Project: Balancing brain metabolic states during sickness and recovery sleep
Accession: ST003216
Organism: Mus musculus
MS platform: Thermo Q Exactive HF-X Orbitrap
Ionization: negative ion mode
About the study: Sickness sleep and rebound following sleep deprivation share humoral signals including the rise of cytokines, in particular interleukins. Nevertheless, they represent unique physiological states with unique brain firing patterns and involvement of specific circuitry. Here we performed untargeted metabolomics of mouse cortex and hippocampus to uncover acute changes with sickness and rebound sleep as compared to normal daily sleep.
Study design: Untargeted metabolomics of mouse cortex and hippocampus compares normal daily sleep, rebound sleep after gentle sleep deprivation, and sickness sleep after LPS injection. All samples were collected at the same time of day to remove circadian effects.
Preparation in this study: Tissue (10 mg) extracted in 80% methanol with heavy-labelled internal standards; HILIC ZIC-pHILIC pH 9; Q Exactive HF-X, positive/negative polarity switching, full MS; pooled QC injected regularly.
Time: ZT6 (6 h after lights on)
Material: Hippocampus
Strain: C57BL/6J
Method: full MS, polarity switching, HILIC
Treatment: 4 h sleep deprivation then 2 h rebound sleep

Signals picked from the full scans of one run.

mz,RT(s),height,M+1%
95.9801,51,4.9e5,-
121.0294,53,4.2e6,-
87.0451,53,3.6e6,-
166.9935,53,1.0e6,-
129.0920,54,2.4e6,-
85.0294,56,7.8e5,-
123.0215,56,4.8e5,-
138.0195,58,3.5e6,-
166.9935,58,1.0e6,4
106.0409,60,3.3e6,5
107.0362,60,4.5e5,-
132.0565,60,3.7e5,-
91.0300,60,3.5e5,-
128.0351,62,2.9e6,-
138.0195,64,3.4e6,-
143.1076,64,3.2e6,-
73.0294,65,2.1e6,-
89.0243,65,1.5e6,-
121.0293,66,4.1e6,-
174.0406,67,2.0e6,-
115.0764,68,4.7e6,-
87.0450,73,3.6e6,-
106.0409,73,3.6e6,-
298.1557,73,1.0e6,-
865.5036,73,5.3e5,50
669.2969,73,5.2e5,40
421.2264,74,1.4e6,27
109.0406,74,8.0e5,-
353.2152,74,5.3e5,32
107.0362,74,5.1e5,-
132.0565,74,4.0e5,-
534.9842,75,3.8e6,12
293.1793,75,3.4e6,16
506.9891,75,2.7e6,12
473.2823,75,2.6e6,27
129.0919,75,2.4e6,-
442.9931,75,1.9e6,17
83.0250,75,9.4e5,-
412.9827,75,6.4e5,-
309.1741,75,6.0e5,-
145.0518,75,3.8e5,-
81.2970,75,3.7e5,-
82.0410,75,3.6e5,-
93.0344,76,3.3e6,-
143.1075,76,3.1e6,-
513.2749,76,1.2e6,32
303.2212,76,1.0e6,-
467.3138,76,7.8e5,23
786.5298,76,7.0e5,55
369.3005,76,6.7e5,21
309.2797,76,5.7e5,-
277.1844,76,5.6e5,-
279.1634,76,5.6e5,-
353.2000,76,5.2e5,-
283.1104,76,5.0e5,-
255.2238,76,4.9e5,-
323.1684,76,4.6e5,-
291.2000,76,4.6e5,-
77.7930,76,3.9e5,-
760.5141,76,3.7e5,-
788.5458,76,3.6e5,44
810.5295,76,3.5e5,50
87.0450,77,3.8e6,-
305.2479,77,2.2e6,24
331.2640,77,1.5e6,22
416.7608,77,1.3e6,45
885.5512,77,1.2e6,51
509.2880,77,9.1e5,-
883.5348,77,7.3e5,52
329.2483,77,7.2e5,28
447.1339,77,6.7e5,-
309.1527,77,5.6e5,-
857.5195,77,5.2e5,37
832.5150,77,4.1e5,-
502.2939,77,3.9e5,-
531.2723,77,3.9e5,-
334.2253,77,3.8e5,-
75.8091,78,1.6e6,-
75.8098,78,1.4e6,-
555.2725,78,1.3e6,38
299.2587,78,1.0e6,23
546.3201,78,6.8e5,36
307.2639,78,5.7e5,-
76.9699,78,5.5e5,-
267.2328,78,5.1e5,-
518.2883,78,4.0e5,-
70.3130,78,3.6e5,-
199.1702,79,4.5e6,15
253.2172,79,2.5e6,19
248.0798,79,1.4e6,30
295.2274,79,5.6e5,-
319.2273,79,4.2e5,-
277.2171,79,3.7e5,-
227.2015,81,4.5e6,16
101.0606,81,4.3e6,-
277.1806,81,2.4e6,24
270.2073,81,2.2e6,18
241.2171,81,1.2e6,24
293.1754,81,1.0e6,-
301.2170,81,8.6e5,27
303.2461,81,4.7e5,-
237.1859,81,3.9e5,-
255.2433,81,3.6e5,-
115.0762,82,4.5e6,-
746.5136,82,1.8e6,49
766.5400,82,1.7e6,48
762.5086,82,1.7e6,39
790.5399,82,1.6e6,44
772.5290,82,9.3e5,42
774.5456,82,8.8e5,56
269.2121,82,8.5e5,26
748.5299,82,7.7e5,62
213.1858,82,6.5e5,-
738.5085,82,6.4e5,43
750.5452,82,5.7e5,47
788.5246,82,5.7e5,-
313.2381,82,4.6e5,-
722.5133,82,4.4e5,44
269.1391,82,4.0e5,-
309.1701,82,3.7e5,-
726.5442,82,3.7e5,-
299.2015,83,9.1e5,-
271.2277,83,8.5e5,-
764.5240,83,6.7e5,44
653.3016,83,5.0e5,-
255.2671,83,4.5e5,-
457.2357,83,3.7e5,-
241.1807,83,3.4e5,-
138.0195,84,3.6e6,-
171.1389,84,2.6e6,-
297.1259,84,1.5e6,23
165.0406,84,1.2e6,-
711.4231,84,1.0e6,56
77.2714,84,6.3e5,-
635.2909,84,5.3e5,-
608.3206,84,4.1e5,38
256.1013,84,4.1e5,-
77.2721,84,3.9e5,-
93.0344,85,3.3e6,-
85.0294,85,9.6e5,-
283.2492,85,6.7e5,-
209.0946,85,5.6e5,-
213.1494,85,4.0e5,-
143.1075,86,3.3e6,-
568.2678,86,9.2e5,43
239.0594,86,8.7e5,-
283.2904,86,6.8e5,-
255.2649,86,5.2e5,-
401.2905,87,2.4e6,25
311.2953,87,2.2e6,-
842.5559,87,1.8e6,42
866.5555,87,1.2e6,-
870.5874,87,6.2e5,61
868.5708,87,5.6e5,-
693.4124,87,5.3e5,-
310.3112,87,4.4e5,-
848.6026,87,4.4e5,-
699.4972,87,4.4e5,-
281.8809,87,4.1e5,-
284.6575,87,4.0e5,-
403.3062,87,4.0e5,-
846.5865,87,3.6e5,-
70.8174,88,4.6e6,-
101.0606,88,4.3e6,-
820.5719,88,3.2e6,53
297.2431,88,2.2e6,23
255.2407,88,8.5e5,-
71.0683,88,8.3e5,-
339.3264,88,6.8e5,31
223.0281,88,6.6e5,-
393.2775,88,6.6e5,-
329.2693,88,5.7e5,-
794.5558,88,5.3e5,66
792.5401,88,5.3e5,57
201.1131,88,4.2e5,-
284.2267,88,3.8e5,-
395.2435,88,3.6e5,-
211.1338,88,3.5e5,-
336.3271,88,3.4e5,-
219.1752,90,2.8e6,-
269.2484,90,2.2e6,18
344.2803,90,1.1e6,-
71.0677,90,9.3e5,-
255.2251,90,8.8e5,-
723.5953,90,6.4e5,44
163.0619,90,3.6e5,-
110.0358,90,3.4e5,-
70.8169,91,4.5e6,-
283.2560,91,4.3e6,19
138.0194,91,3.2e6,-
296.2591,91,3.2e6,-
133.0657,91,3.0e6,11
283.3018,91,2.4e6,-
70.5709,91,1.2e6,-
97.0293,91,1.2e6,-
70.5715,91,9.7e5,-
285.1257,91,9.4e5,-
255.2266,91,8.2e5,-
326.2698,91,8.0e5,-
189.0919,91,7.2e5,-
619.2889,91,6.7e5,24
312.2986,91,5.9e5,-
141.0919,91,5.1e5,-
385.1782,91,5.0e5,-
867.5590,91,4.1e5,-
255.1980,91,3.6e5,-
673.4813,91,3.6e5,-
205.1595,92,1.3e6,-
283.2988,92,1.0e6,-
145.0504,92,9.0e5,-
457.1866,92,8.3e5,30
219.1024,92,6.7e5,-
87.0450,93,3.9e6,-
143.1075,93,3.9e6,-
93.0344,93,3.5e6,-
283.2563,93,2.6e6,-
283.2241,93,2.0e6,-
209.1182,93,5.2e5,-
127.0399,93,3.8e5,-
869.5747,93,3.4e5,-
129.0919,94,2.8e6,-
242.1760,94,2.5e6,17
298.2747,94,1.5e6,25
83.0250,94,9.7e5,-
312.2541,94,7.6e5,35
314.2697,94,7.1e5,-
155.1076,94,7.0e5,-
297.2624,94,5.4e5,-
268.2642,94,3.9e5,-
528.3091,95,6.7e5,-
107.0359,95,5.0e5,-
789.5767,95,4.4e5,-
112.9854,96,2.1e6,-
226.1811,96,1.3e6,13
280.2647,96,1.3e6,17
791.5935,96,4.0e5,59
193.0868,96,3.4e5,-
167.0711,96,3.4e5,-
121.0293,97,4.1e6,-
501.2814,97,9.2e5,-
464.3141,97,4.1e5,-
153.0919,97,3.7e5,-
112.9854,98,2.8e6,-
171.1025,98,1.7e6,9
215.1105,98,6.5e5,28
229.1555,98,5.8e5,-
214.0541,98,5.8e5,-
212.1654,98,5.3e5,-
99.0450,98,4.5e5,-
111.0450,98,3.9e5,-
163.1127,98,3.8e5,-
221.1181,98,3.6e5,-
431.2283,98,3.5e5,-
462.2988,100,1.2e6,28
143.1076,101,3.8e6,-
500.2780,101,2.9e6,-
478.2936,101,2.0e6,23
480.3092,101,1.4e6,25
436.2829,101,5.5e5,-
228.1603,101,4.9e5,-
282.2905,101,3.8e5,-
138.0195,102,3.4e6,-
283.2567,102,1.5e6,21
113.0607,102,5.1e5,-
628.3256,102,4.2e5,-
199.7693,102,3.6e5,-
584.3572,103,1.9e6,39
300.1813,103,1.7e6,11
452.2780,103,1.5e6,25
357.2029,103,1.4e6,20
483.1159,103,1.0e6,15
157.0868,103,9.4e5,-
604.3256,103,6.4e5,36
463.2830,103,5.9e5,-
403.0198,104,5.8e5,-
520.3405,104,5.6e5,-
341.0192,104,5.0e5,-
457.2359,104,4.2e5,38
582.3413,105,3.7e6,26
93.0344,105,3.5e6,-
254.1162,105,1.9e6,-
131.0712,105,1.5e6,-
437.2669,105,1.5e6,24
461.2672,105,9.7e5,17
149.0606,105,8.4e5,-
580.3255,105,6.1e5,26
206.0821,106,9.3e5,-
170.1185,106,7.7e5,-
152.9957,106,6.0e5,-
202.1083,106,5.4e5,-
433.2356,106,4.9e5,-
208.1027,106,4.9e5,-
236.0928,106,4.5e5,-
490.2937,106,3.4e5,-
494.3250,107,2.8e6,23
464.2779,107,1.3e6,26
172.0978,107,1.1e6,-
135.0450,107,9.1e5,-
151.0399,107,8.9e5,-
468.2490,107,6.9e5,-
180.0192,107,5.6e5,-
238.1276,107,5.3e5,-
165.0556,107,5.3e5,-
85.0295,108,3.6e6,-
469.1004,108,2.2e6,-
306.0763,108,1.2e6,-
172.1342,108,9.7e5,-
186.1134,108,8.5e5,-
123.0211,108,8.2e5,-
201.1131,108,6.8e5,-
156.0665,108,5.0e5,-
130.0508,108,4.6e5,-
170.0821,108,4.3e5,-
297.1342,108,4.2e5,-
173.0831,110,4.7e6,-
124.0515,110,4.3e6,-
123.0563,110,3.9e6,-
92.0254,110,3.3e6,-
82.0411,110,2.9e6,-
108.0203,110,2.9e6,-
173.0465,110,2.5e6,-
161.0467,110,2.3e6,-
187.0622,110,2.3e6,-
160.0627,110,1.8e6,-
183.0672,110,1.7e6,-
185.0827,110,1.7e6,-
103.0400,110,1.5e6,-
137.0355,110,1.4e6,-
112.0408,110,1.4e6,-
201.0778,110,1.4e6,-
111.0199,110,1.4e6,-
179.0570,110,1.3e6,-
159.0305,110,1.3e6,-
117.0200,110,1.2e6,-
119.0490,110,1.2e6,-
199.0621,110,1.1e6,-
78.9590,110,1.0e6,-
143.0355,110,1.0e6,-
147.0301,110,9.6e5,-
81.0458,110,8.7e5,-
164.0828,110,8.3e5,-
185.0465,110,8.1e5,-
146.0464,110,6.6e5,-
169.0516,110,6.4e5,-
197.0827,110,5.9e5,-
252.1004,110,5.6e5,-
119.0352,110,5.3e5,-
213.0776,110,5.2e5,-
110.0247,110,4.8e5,-
114.0195,110,4.0e5,-
195.0670,110,3.7e5,-
226.1087,110,3.7e5,-
94.0298,110,3.5e5,-
215.0925,110,3.5e5,-
89.0243,111,3.0e6,-
96.9695,112,2.2e6,-
87.0087,112,1.2e6,-
187.0974,112,6.3e5,-
237.0914,112,5.4e5,-
169.0982,113,3.5e6,9
188.0927,113,1.9e6,9
156.9460,113,1.4e6,-
102.0559,113,1.0e6,-
244.1189,113,5.5e5,-
150.0041,113,5.2e5,-
71.0138,113,3.5e5,-
128.0352,114,4.6e6,-
123.0216,114,3.8e6,2
170.9968,114,1.4e6,-
75.0087,114,1.3e6,-
84.0090,114,1.2e6,-
168.0500,114,7.3e5,-
242.1034,114,6.6e5,17
234.9234,114,6.2e5,-
140.0716,114,3.7e5,-
115.0763,115,4.4e6,-
86.9747,115,4.6e5,-
167.0575,116,8.3e5,-
75.0028,116,4.3e5,-
121.0294,119,3.8e6,-
143.1075,119,3.1e6,-
170.9967,119,1.1e6,-
121.0406,119,5.1e5,-
377.1419,119,4.6e5,16
73.0295,120,1.8e6,-
172.9577,120,6.1e5,-
116.9284,120,4.8e5,-
107.0362,120,3.7e5,-
91.0220,121,4.4e6,-
157.1232,121,3.9e6,-
138.0195,121,3.3e6,-
89.0243,123,3.3e6,-
129.0919,123,2.3e6,-
101.0606,126,4.0e6,-
121.0293,130,3.8e6,-
84.0090,130,1.8e6,-
171.1389,130,1.6e6,-
107.9340,130,3.4e5,-
128.0351,131,4.7e6,-
91.0219,131,4.7e6,-
